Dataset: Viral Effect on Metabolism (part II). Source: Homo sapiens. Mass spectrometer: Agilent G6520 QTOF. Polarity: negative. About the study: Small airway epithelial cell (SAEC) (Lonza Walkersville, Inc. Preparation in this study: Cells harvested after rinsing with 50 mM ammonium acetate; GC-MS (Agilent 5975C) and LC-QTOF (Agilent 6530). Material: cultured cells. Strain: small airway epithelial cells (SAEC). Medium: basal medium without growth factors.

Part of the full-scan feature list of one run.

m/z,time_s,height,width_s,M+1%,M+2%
1042.315,634,1.3e3,28,-,-
879.188,634,1.3e3,36,-,-
129.090,634,1.3e3,9,-,-
595.145,634,1.1e3,20,-,-
1167.260,635,3.4e3,29,-,-
514.147,635,1.5e3,14,-,-
619.120,635,1.1e3,23,-,-
1139.259,635,1.1e3,28,-,-
383.062,635,1.1e3,15,-,-
337.052,636,3.5e3,22,-,-
865.214,636,3.0e3,33,33,-
281.248,636,1.4e3,63,-,-
205.062,636,1.1e3,23,-,-
1169.277,636,1.1e3,7,-,-
701.112,636,1.0e3,10,-,-
281.098,637,2.2e3,27,-,-
776.150,637,1.3e3,21,-,-
850.143,637,1.2e3,30,-,-
60.018,637,1.1e3,104,-,-
426.069,637,1.1e3,16,-,-
769.117,637,1.0e3,7,-,-
286.105,637,9.8e2,12,-,-
670.176,638,3.0e3,38,-,-
686.142,638,2.4e3,36,-,-
605.132,638,1.8e3,31,-,-
522.156,638,1.6e3,30,-,-
871.123,638,1.2e3,31,-,-
909.270,638,1.2e3,9,-,-
901.167,638,1.1e3,29,-,-
411.057,639,3.6e3,41,-,-
543.134,639,2.4e3,30,-,-
991.165,640,2.7e3,33,-,-
929.162,640,2.4e3,32,-,-
865.468,640,2.1e3,32,-,-
641.090,640,1.7e3,30,-,-
813.085,640,1.6e3,32,-,-
931.153,640,1.0e3,27,-,-
1013.146,641,3.5e3,29,-,-
908.185,641,2.3e3,5,61,-
703.381,641,1.6e3,39,-,-
776.139,641,1.5e3,21,-,-
838.474,641,1.5e3,35,-,-
692.159,641,1.3e3,40,-,-
523.036,641,1.3e3,33,-,-
671.167,641,1.3e3,29,-,-
172.005,641,1.3e3,31,-,-
754.155,641,1.2e3,23,-,-
426.063,641,1.1e3,9,-,-
371.082,641,1.0e3,7,-,-
798.126,641,9.9e2,21,-,-
863.492,642,3.1e3,39,56,-
1035.126,642,2.3e3,23,-,-
357.038,642,2.3e3,33,-,-
590.254,642,2.2e3,41,-,-
435.124,642,1.8e3,41,-,-
663.379,642,1.8e3,40,-,-
492.099,642,1.5e3,38,-,-
676.355,642,1.4e3,20,-,-
623.133,642,1.4e3,32,-,-
811.100,642,1.2e3,28,-,-
611.044,643,2.8e3,39,-,-
729.103,643,2.7e3,36,-,-
201.028,643,1.8e3,46,-,-
719.400,643,1.7e3,38,-,-
672.372,643,1.5e3,40,-,-
661.092,643,1.5e3,7,-,-
209.069,643,1.3e3,34,-,-
509.047,643,1.1e3,8,-,-
733.070,643,1.1e3,5,98,-
483.014,643,1.1e3,12,-,-
1010.034,643,1.0e3,24,-,-
793.055,644,3.2e3,15,33,-
687.105,644,2.6e3,17,-,-
419.050,644,2.5e3,35,-,-
704.372,644,2.3e3,39,-,-
731.409,644,2.3e3,34,69,46
130.045,644,2.0e3,56,-,-
964.993,644,1.5e3,9,-,-
441.031,644,1.4e3,14,-,-
718.392,644,1.3e3,41,-,-
1119.114,644,1.3e3,12,-,-
647.345,644,1.3e3,42,-,-
835.068,644,1.2e3,32,-,-
433.289,644,1.2e3,11,-,-
531.214,644,1.1e3,14,-,-
397.041,644,9.8e2,21,-,-
992.165,644,9.8e2,26,-,-
177.036,645,3.3e3,44,-,-
671.067,645,2.4e3,35,-,-
705.389,645,2.1e3,36,48,-
688.372,645,2.0e3,43,-,-
866.466,645,1.4e3,14,-,-
693.047,645,1.4e3,40,-,-
658.967,645,1.4e3,16,-,-
674.359,645,1.4e3,41,62,-
745.420,645,1.3e3,26,72,79
583.110,645,1.2e3,9,-,-
651.034,645,1.1e3,30,-,-
1010.047,645,9.8e2,8,-,-
569.029,646,2.5e3,13,-,-
859.028,646,2.3e3,14,-,-
837.475,646,2.2e3,40,-,-
635.006,646,2.1e3,15,-,-
717.400,646,1.9e3,34,-,-
592.985,646,1.9e3,12,-,-
527.147,646,1.8e3,18,-,-
313.081,646,1.4e3,34,-,-
943.015,646,1.4e3,10,-,-
563.314,646,1.4e3,8,-,-
715.411,646,1.3e3,43,-,-
729.396,646,1.1e3,34,-,-
489.023,646,1.0e3,10,-,-
553.002,647,2.8e3,18,-,-
538.045,647,2.0e3,12,-,-
633.298,647,1.4e3,37,52,-
315.040,647,1.2e3,21,-,-
493.118,647,1.2e3,11,-,-
561.127,647,1.2e3,24,-,-
322.080,647,1.2e3,5,-,-
795.044,647,1.1e3,6,-,-
525.008,647,1.0e3,6,-,-
488.037,647,1.0e3,13,-,-
367.037,648,2.2e3,24,-,-
690.389,648,2.0e3,28,-,-
691.385,648,1.6e3,35,-,-
788.896,648,1.4e3,13,-,-
722.922,648,1.4e3,14,-,-
983.992,648,1.1e3,31,-,-
867.456,648,9.9e2,23,-,-
547.210,649,2.7e3,43,33,-
660.947,649,2.4e3,20,-,-
518.184,649,1.9e3,44,-,-
578.024,649,1.6e3,16,-,-
730.389,649,1.3e3,39,-,-
444.972,649,1.2e3,82,-,-
616.957,649,1.2e3,19,-,-
706.997,649,1.2e3,20,-,-
526.967,649,1.1e3,24,-,-
646.354,649,1.1e3,19,-,-
540.910,649,1.0e3,6,-,-
662.351,649,9.9e2,11,-,-
727.992,649,9.8e2,11,-,-
562.255,649,9.7e2,25,-,-
195.085,650,2.6e3,40,-,-
516.062,650,2.0e3,19,-,-
421.004,650,1.7e3,7,-,-
354.013,650,1.6e3,19,-,-
528.959,650,1.2e3,31,-,-
512.982,650,1.1e3,14,-,-
754.432,650,9.8e2,15,-,-
682.931,651,2.5e3,19,-,-
532.979,651,2.2e3,10,-,-
383.054,651,1.1e3,15,-,-
371.076,651,1.1e3,12,-,-
427.016,652,2.6e3,8,-,-
127.001,652,1.8e3,79,-,-
469.027,652,1.6e3,22,-,-
339.046,652,1.5e3,51,-,-
340.990,652,1.1e3,15,-,-
292.041,652,1.1e3,35,-,-
511.995,652,1.1e3,18,-,-
594.959,652,1.0e3,25,-,-
99.006,653,3.0e3,71,-,-
359.024,653,1.4e3,17,-,-
279.060,653,1.3e3,19,-,-
156.986,653,1.1e3,5,-,-
574.989,653,1.1e3,27,-,-
377.973,653,1.1e3,14,-,-
435.944,653,1.1e3,9,-,-
598.948,653,1.1e3,24,-,-
367.111,653,1.1e3,10,-,-
646.790,653,9.9e2,14,-,-
492.988,654,2.7e3,28,-,-
242.948,654,1.8e3,44,-,-
540.905,654,1.2e3,23,-,-
676.923,654,1.2e3,16,-,-
271.948,654,1.2e3,16,-,-
556.938,654,1.0e3,20,-,-
220.944,654,1.0e3,27,-,-
450.976,655,3.6e3,27,-,-
361.944,655,3.0e3,16,-,-
516.950,655,2.5e3,28,-,-
295.972,655,2.3e3,19,-,-
314.022,655,1.9e3,23,-,-
330.983,655,1.6e3,75,-,-
246.002,655,1.3e3,27,-,-
300.990,655,1.3e3,31,-,-
353.943,655,1.2e3,26,-,-
507.899,655,1.0e3,16,-,-
524.997,655,1.0e3,12,-,-
190.010,656,2.8e3,18,-,-
458.907,656,2.5e3,26,-,-
474.940,656,2.3e3,32,-,-
563.321,656,1.7e3,23,47,-
337.983,656,1.6e3,20,-,-
382.986,656,1.4e3,19,-,-
277.022,656,1.3e3,19,-,-
556.796,656,1.2e3,41,-,-
384.950,656,1.2e3,36,-,-
367.116,656,1.1e3,12,-,-
408.909,656,1.1e3,22,-,-
277.089,656,1.1e3,19,-,-
546.824,657,2.1e3,34,-,-
304.935,657,1.5e3,15,-,-
272.011,657,1.3e3,21,-,-
492.896,657,1.1e3,16,-,-
427.013,658,2.5e3,21,-,-
456.835,658,2.1e3,44,-,-
218.985,658,1.9e3,22,-,-
580.346,658,1.8e3,25,-,-
247.986,658,1.7e3,14,-,-
467.910,658,1.6e3,17,-,-
302.948,658,1.6e3,25,-,-
411.988,658,1.3e3,26,-,-
450.830,658,1.2e3,44,-,-
386.934,658,1.1e3,20,-,-
628.770,658,1.0e3,6,-,-
562.799,659,2.2e3,28,-,-
401.935,659,1.7e3,17,-,-
930.686,659,1.7e3,19,-,-
286.903,659,1.5e3,23,-,-
347.882,659,1.4e3,18,-,-
328.896,659,1.4e3,23,-,-
652.789,659,1.3e3,35,-,-
177.987,659,1.1e3,11,-,-
540.820,660,1.9e3,25,-,-
178.058,660,1.4e3,34,-,-
326.909,660,1.1e3,45,-,-
458.827,660,1.1e3,21,-,-
824.723,661,3.2e3,26,-,-
162.961,661,1.6e3,52,-,-
534.814,661,1.3e3,36,-,-
350.868,662,2.6e3,73,-,-
352.860,662,2.1e3,61,-,-
143.021,662,2.0e3,78,-,-
304.934,662,1.6e3,32,-,-
482.871,662,1.6e3,20,-,-
277.019,662,1.3e3,19,-,-
407.009,662,1.1e3,8,-,-
354.859,662,1.1e3,20,-,-
410.897,662,1.0e3,16,-,-
177.035,663,3.0e3,8,-,-
280.976,663,2.6e3,62,-,-
434.855,663,2.5e3,36,-,-
392.862,663,1.7e3,33,-,-
329.985,663,1.7e3,28,-,-
718.761,663,1.7e3,29,-,-
276.942,663,1.5e3,101,-,-
368.905,663,1.4e3,22,-,-
466.954,663,1.3e3,69,-,-
512.831,663,1.2e3,22,-,-
668.765,663,1.2e3,23,-,-
365.259,663,1.1e3,15,-,-
98.952,664,1.9e3,139,-,-
238.958,664,1.4e3,51,-,-
628.775,664,1.1e3,21,-,-
192.066,664,9.8e2,13,-,-
258.986,665,2.0e3,41,-,-
286.908,665,1.5e3,25,-,-
360.990,665,1.5e3,51,-,-
450.166,665,1.3e3,14,-,-
840.702,666,1.4e3,20,-,-
121.030,666,1.1e3,47,-,-
269.042,666,1.1e3,14,-,-
217.005,666,1.0e3,10,-,-
222.931,667,1.6e3,52,-,-
289.073,668,2.7e3,70,-,-
274.052,668,1.3e3,19,-,-
254.956,668,1.2e3,5,-,-
371.072,668,1.0e3,30,-,-
414.989,669,1.2e3,22,-,-
422.996,669,1.1e3,13,-,-
253.074,670,1.7e3,40,-,-
544.984,670,1.7e3,22,-,-
218.987,670,1.6e3,17,-,-
165.062,670,1.2e3,38,-,-
245.044,670,1.2e3,10,-,-
205.053,671,2.0e3,65,-,-
674.920,671,1.6e3,19,-,-
671.070,671,1.3e3,13,-,-
533.126,671,1.1e3,13,-,-
225.082,671,1.0e3,16,-,-
580.369,671,1.0e3,10,-,-
527.140,671,1.0e3,17,-,-
439.028,672,2.6e3,21,-,-
345.068,672,2.0e3,11,-,-
431.098,672,1.6e3,23,-,-
565.105,672,1.5e3,18,-,-
339.045,672,1.3e3,9,-,-
584.943,672,1.2e3,11,-,-
295.049,672,1.1e3,7,-,-
304.169,672,1.1e3,26,-,-
398.020,672,9.9e2,12,-,-
243.068,672,9.7e2,9,-,-
349.095,673,3.1e3,21,-,-
273.043,673,2.3e3,16,-,-
419.149,673,2.3e3,17,-,-
525.111,673,1.9e3,15,-,-
391.106,673,1.8e3,22,-,-
497.069,673,1.6e3,19,-,-
631.073,673,1.6e3,15,-,-
405.178,673,1.3e3,15,-,-
427.160,673,1.3e3,21,-,-
343.133,673,1.2e3,5,-,-
373.055,674,3.4e3,22,-,-
608.947,674,2.5e3,18,-,-
163.049,674,2.3e3,43,-,-
249.082,674,2.3e3,13,-,-
459.142,674,2.0e3,14,-,-
130.993,674,1.8e3,130,-,-
455.056,674,1.7e3,12,-,-
309.022,674,1.4e3,11,-,-
480.970,674,1.3e3,41,-,-
415.067,675,3.3e3,21,-,-
353.178,675,2.6e3,13,-,-
220.066,675,9.9e2,19,-,-
285.048,676,3.2e3,60,-,-
229.086,676,1.4e3,14,-,-
737.041,676,1.1e3,15,-,-
375.002,676,1.0e3,9,-,-
253.218,676,1.0e3,14,-,-
227.199,677,2.5e3,73,-,-
243.072,677,1.2e3,7,-,-
368.897,677,1.0e3,8,-,-
341.071,678,1.9e3,16,-,-
174.059,678,1.5e3,41,-,-
518.956,678,1.4e3,30,-,-
261.063,678,1.2e3,21,-,-
146.046,679,2.6e3,26,-,-
258.986,679,1.8e3,50,-,-
195.081,679,1.3e3,12,-,-
334.136,679,1.2e3,19,-,-
255.103,679,1.1e3,12,-,-
494.975,679,1.1e3,33,-,-
177.039,680,3.5e3,10,-,-
261.126,680,1.1e3,15,-,-
605.998,680,1.1e3,84,-,-
112.985,680,1.1e3,114,-,-
522.801,680,1.0e3,13,-,-
262.947,681,1.9e3,32,-,-
269.037,681,1.3e3,12,-,-
430.976,682,1.2e3,10,-,-
195.085,683,1.1e3,30,-,-
455.058,683,1.1e3,21,-,-
134.973,684,1.8e3,94,-,-
365.254,684,1.1e3,7,-,-
211.066,684,1.1e3,22,-,-
156.954,685,2.5e3,74,-,-
458.906,685,1.3e3,18,-,-
192.033,685,1.0e3,18,-,-
274.054,686,1.8e3,17,-,-
255.026,686,1.5e3,33,-,-
192.069,686,1.4e3,33,-,-
286.099,686,1.1e3,7,-,-
489.284,687,1.3e3,14,-,-
178.982,687,9.9e2,37,-,-
540.817,687,9.9e2,11,-,-
522.810,690,1.0e3,5,-,-
325.030,690,1.0e3,11,-,-
194.940,691,2.1e3,35,-,-
349.030,692,1.2e3,16,-,-
199.170,693,1.2e3,93,-,-
177.984,694,1.4e3,93,-,-
417.268,695,1.1e3,26,-,-
689.389,695,1.0e3,20,-,-
174.059,696,1.9e3,99,-,-
249.077,696,1.8e3,29,-,-
391.107,696,1.2e3,21,-,-
339.043,697,1.4e3,46,-,-
273.045,697,1.3e3,4,-,-
419.153,697,1.3e3,24,-,-
326.907,697,1.2e3,30,-,-
225.079,698,1.2e3,46,-,-
416.841,699,2.2e3,64,-,-
213.085,699,1.1e3,49,-,-
283.066,699,9.8e2,7,-,-
339.039,700,1.4e3,15,-,-
267.035,700,1.2e3,16,-,-
580.380,700,1.1e3,44,-,-
459.145,700,1.0e3,12,-,-
584.928,700,9.8e2,26,-,-
389.031,700,9.7e2,8,-,-
430.971,701,1.4e3,12,-,-
165.018,701,1.1e3,32,-,-
609.357,701,1.1e3,15,-,-
478.971,702,1.5e3,5,-,-
518.959,702,1.1e3,18,-,-
147.102,702,1.0e3,28,-,-
345.075,703,1.8e3,11,-,-
412.992,703,1.8e3,26,-,-
582.368,703,1.4e3,47,-,-
514.295,703,1.3e3,41,-,-
222.932,703,1.2e3,15,-,-
249.032,704,2.5e3,13,-,-
349.037,704,1.5e3,9,-,-
245.050,705,1.3e3,15,-,-
402.996,705,1.2e3,26,-,-
380.979,706,1.2e3,35,-,-
475.292,706,1.1e3,9,-,-
431.038,706,1.1e3,15,-,-
